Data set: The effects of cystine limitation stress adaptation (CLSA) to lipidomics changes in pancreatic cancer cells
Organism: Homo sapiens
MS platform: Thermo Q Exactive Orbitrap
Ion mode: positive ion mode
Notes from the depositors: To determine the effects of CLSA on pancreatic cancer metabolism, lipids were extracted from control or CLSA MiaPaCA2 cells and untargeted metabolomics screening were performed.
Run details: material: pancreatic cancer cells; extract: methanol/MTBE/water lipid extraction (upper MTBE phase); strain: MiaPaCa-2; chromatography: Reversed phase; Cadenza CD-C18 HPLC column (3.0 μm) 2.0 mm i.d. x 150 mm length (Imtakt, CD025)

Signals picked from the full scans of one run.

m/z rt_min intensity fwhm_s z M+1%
882.7917 28.39 1.1e7 11 1 64
810.7543 28.39 8.5e6 14 1 59
946.8787 28.43 4.4e7 18 1 71
876.8011 28.46 6.5e8 8 1 61
960.8947 28.46 9.0e7 11 1 64
918.8481 28.46 4.5e7 11 1 64
910.8211 28.46 1.2e7 10 1 60
666.6183 28.50 1.6e7 11 1 45
369.3512 28.50 1.5e7 18 - -
850.7855 28.53 6.1e8 9 1 59
934.8791 28.53 9.1e7 9 1 64
920.8630 28.53 4.9e7 9 1 62
907.8512 28.53 1.8e7 9 - -
884.8063 28.53 1.3e7 9 - -
916.8322 28.56 2.6e7 9 1 72
692.6337 28.56 2.5e7 9 1 50
954.8466 28.56 1.2e7 14 1 77
824.7698 28.61 2.6e8 9 1 59
890.8165 28.61 9.7e7 9 1 60
908.8629 28.61 7.2e7 9 1 63
718.6493 28.61 6.2e7 9 1 63
894.8460 28.61 3.4e7 9 1 64
880.8321 28.61 2.3e7 8 1 65
744.6650 28.64 5.4e7 10 1 61
860.8058 28.64 1.6e7 12 1 68
864.8010 28.69 9.1e7 9 1 63
808.7749 28.69 3.2e7 9 1 62
834.7905 28.69 3.1e7 12 1 57
770.6806 28.69 2.8e7 9 - -
918.8840 28.69 1.3e7 9 1 47
892.8684 28.69 1.3e7 9 1 72
972.8933 28.69 1.1e7 12 1 74
878.8526 28.69 7.0e6 7 - -
930.8476 28.73 9.2e7 10 1 67
1014.9416 28.73 2.5e7 10 1 79
912.8374 28.73 1.7e7 10 1 54
956.8622 28.73 1.4e7 14 1 68
1000.9261 28.73 1.2e7 12 1 59
938.8523 28.73 6.6e6 11 1 65
904.8323 28.77 3.4e8 9 1 63
988.9260 28.77 9.6e7 9 1 73
974.9104 28.77 4.1e7 13 1 67
946.8789 28.77 3.8e7 9 1 67
838.7853 28.77 1.8e7 13 1 54
886.8218 28.77 1.3e7 14 1 63
982.8765 28.77 9.7e6 12 1 70
878.8168 28.83 4.1e8 9 1 62
962.9103 28.83 8.3e7 9 1 67
920.8633 28.83 4.3e7 9 1 64
948.8938 28.83 3.7e7 19 1 68
944.8630 28.83 6.0e6 14 - -
1319.2342 28.88 1.5e8 9 1 92
668.6338 28.88 8.1e7 9 1 48
752.7277 28.88 1.8e7 9 1 62
738.7118 28.88 9.9e6 9 1 53
724.6966 28.88 7.7e6 14 1 53
852.8011 28.92 1.5e8 10 1 60
369.3514 28.92 1.1e8 13 1 30
862.8219 28.92 5.0e7 13 1 62
1293.2184 28.92 4.2e7 7 1 95
936.8941 28.92 3.4e7 10 1 64
918.8474 28.92 2.0e7 10 1 66
694.6493 28.92 1.8e7 10 1 46
894.8451 28.92 1.7e7 13 1 73
1345.2495 28.92 1.3e7 10 1 99
720.6650 28.92 1.0e7 13 - -
710.6814 28.92 9.0e6 12 1 49
946.9158 28.92 9.0e6 12 1 76
888.8365 28.92 7.5e6 19 1 65
909.8662 28.92 6.1e6 12 - -
746.6807 28.97 4.8e7 10 1 51
726.7110 28.97 7.6e6 10 1 53
836.8062 29.00 1.4e8 10 1 61
958.8788 29.00 3.9e7 12 1 69
920.9000 29.00 3.7e7 10 1 73
772.6963 29.00 3.1e7 10 1 56
892.8318 29.00 2.2e7 10 1 64
906.8844 29.00 2.0e7 10 1 61
984.8938 29.00 1.7e7 12 1 70
878.8538 29.00 1.5e7 7 - -
892.8699 29.00 1.1e7 10 1 46
932.8631 29.04 6.7e7 12 1 68
1002.9410 29.04 1.1e7 12 1 68
1042.9727 29.04 8.6e6 24 1 81
914.8530 29.04 7.4e6 15 1 64
810.7905 29.09 6.5e7 10 1 56
894.8843 29.09 3.8e7 10 1 63
1016.9571 29.09 2.3e7 10 1 73
880.8682 29.09 1.7e7 10 1 65
974.9079 29.09 9.6e6 10 - -
866.8534 29.09 7.6e6 7 1 70
682.6493 29.09 7.1e6 10 1 44
853.8413 29.09 6.9e6 12 - -
906.8478 29.12 8.6e7 12 1 65
976.9241 29.12 1.7e7 12 1 75
850.8217 29.12 1.0e7 12 1 62
866.8162 29.12 8.5e6 10 1 53
963.9132 29.12 7.4e6 12 - -
990.9416 29.16 4.1e7 10 1 74
948.8926 29.16 1.6e7 12 1 62
972.8930 29.16 9.0e6 12 1 70
890.8532 29.20 1.9e7 10 1 71
946.8777 29.20 1.3e7 10 1 77
974.9470 29.20 1.1e7 10 1 77
916.8682 29.20 6.7e6 10 1 52
960.9318 29.20 6.1e6 7 1 78
880.8322 29.25 3.6e7 10 1 66
964.9257 29.25 2.2e7 10 1 62
696.6651 29.25 2.1e7 10 1 64
722.6806 29.25 1.0e7 12 1 59
780.7587 29.25 9.3e6 10 1 62
922.8761 29.25 9.3e6 10 1 50
950.9072 29.25 7.7e6 17 1 73
774.7120 29.28 6.5e7 10 1 57
986.9103 29.28 5.7e7 10 1 66
864.8376 29.28 4.8e7 10 1 61
948.9314 29.28 2.5e7 10 1 66
1071.0044 29.28 2.1e7 12 1 68
1012.9250 29.28 1.9e7 12 1 69
369.3512 29.28 1.6e7 17 1 30
748.6962 29.28 1.5e7 10 1 57
934.9159 29.28 1.3e7 10 1 59
1375.2970 29.28 1.2e7 8 1 99
1056.9883 29.28 1.0e7 15 1 67
858.8059 29.28 9.0e6 10 1 65
906.8850 29.28 7.7e6 7 - -
1028.9556 29.28 7.3e6 15 1 80
960.8946 29.33 7.6e7 12 1 69
1044.9885 29.33 3.3e7 12 1 74
1030.9721 29.33 1.5e7 17 1 73
1002.9399 29.33 1.3e7 12 1 68
934.8789 29.41 3.9e7 10 1 65
838.8219 29.41 3.1e7 10 1 63
922.9158 29.41 2.3e7 10 1 61
1018.9726 29.41 2.1e7 12 1 72
908.9003 29.41 1.3e7 10 1 59
1323.2653 29.41 1.2e7 7 - -
1004.9553 29.41 1.1e7 13 1 63
1000.9244 29.41 9.9e6 12 1 78
974.9097 29.45 2.2e7 10 1 76
918.8848 29.49 1.5e7 10 1 64
1002.9790 29.49 9.5e6 7 1 85
944.9002 29.49 7.7e6 10 1 72
1014.9414 29.54 5.9e7 10 1 73
1099.0358 29.54 2.8e7 10 1 83
1085.0200 29.54 1.3e7 13 1 76
948.8935 29.54 9.9e6 10 1 72
1040.9552 29.54 6.9e6 10 1 79
892.8689 29.58 1.3e7 10 1 66
976.9628 29.58 8.4e6 12 1 70
988.9259 29.62 8.6e7 9 1 72
1073.0200 29.62 4.5e7 12 1 76
1059.0040 29.62 2.0e7 17 1 75
1030.9721 29.62 1.5e7 9 1 71
908.8632 29.62 7.8e6 12 1 58
776.7276 29.66 3.0e7 9 1 60
802.7432 29.66 1.4e7 9 1 56
750.7120 29.66 1.4e7 12 1 55
724.6964 29.66 1.3e7 9 1 58
369.3511 29.66 1.0e7 9 1 29
1047.0043 29.69 4.8e7 12 1 75
1032.9871 29.69 2.3e7 12 1 73
962.9105 29.73 7.0e7 12 1 70
946.9161 29.77 2.0e7 12 1 71
1002.9401 29.77 1.7e7 9 1 74
1016.9948 29.77 7.7e6 7 - -
866.8533 29.77 7.4e6 9 1 67
972.9316 29.77 6.2e6 9 1 57
950.9475 29.77 6.0e6 9 1 87
1031.0103 29.81 1.5e7 10 1 70
1042.9713 29.81 1.2e7 12 1 75
1127.0672 29.81 7.0e6 12 1 75
936.8948 29.85 1.2e7 10 1 65
976.9251 29.85 1.0e7 10 1 73
1020.9883 29.85 9.4e6 10 1 80
920.9004 29.89 1.7e7 9 1 61
1004.9945 29.89 1.4e7 9 1 70
1087.0358 29.89 1.2e7 19 1 75
990.9794 29.89 6.3e6 10 1 59
1016.9572 29.93 4.3e7 10 1 75
1101.0517 29.93 2.5e7 12 1 84
158.1903 29.93 8.2e6 64 - -
990.9416 30.01 4.2e7 10 1 73
778.7433 30.01 3.4e7 12 1 58
1075.0357 30.01 3.4e7 10 1 80
1061.0190 30.01 1.7e7 10 1 69
1032.9866 30.01 7.7e6 10 1 60
862.8370 30.01 7.6e6 13 1 63
752.7276 30.05 3.2e7 11 1 54
369.3512 30.05 1.9e7 11 1 30
836.8213 30.05 1.2e7 9 1 70
822.8053 30.05 6.3e6 11 1 70
974.9472 30.09 8.5e6 11 1 64
1059.0416 30.09 7.1e6 11 1 76
964.9260 30.15 2.1e7 9 1 67
1049.0201 30.15 1.7e7 9 1 78
948.9318 30.19 1.3e7 10 1 66
1033.0258 30.19 1.0e7 10 1 76
1044.9873 30.19 7.3e6 12 1 69
766.7434 30.23 1.3e7 10 1 57
1018.9724 30.31 1.4e7 9 1 74
1103.0670 30.31 1.0e7 9 1 80
806.7746 30.39 1.0e7 12 1 61
780.7590 30.42 6.0e7 11 1 56
369.3513 30.42 2.8e7 9 1 28
864.8527 30.42 2.2e7 14 1 62
850.8371 30.42 9.9e6 11 1 71
153.1386 30.50 8.6e6 222 - -
794.7748 30.60 1.4e7 13 1 62
808.7904 30.83 2.6e7 11 1 58
892.8840 30.83 7.1e6 11 1 83
782.7749 31.04 6.4e6 11 1 62
170.1540 31.29 6.5e6 213 - -
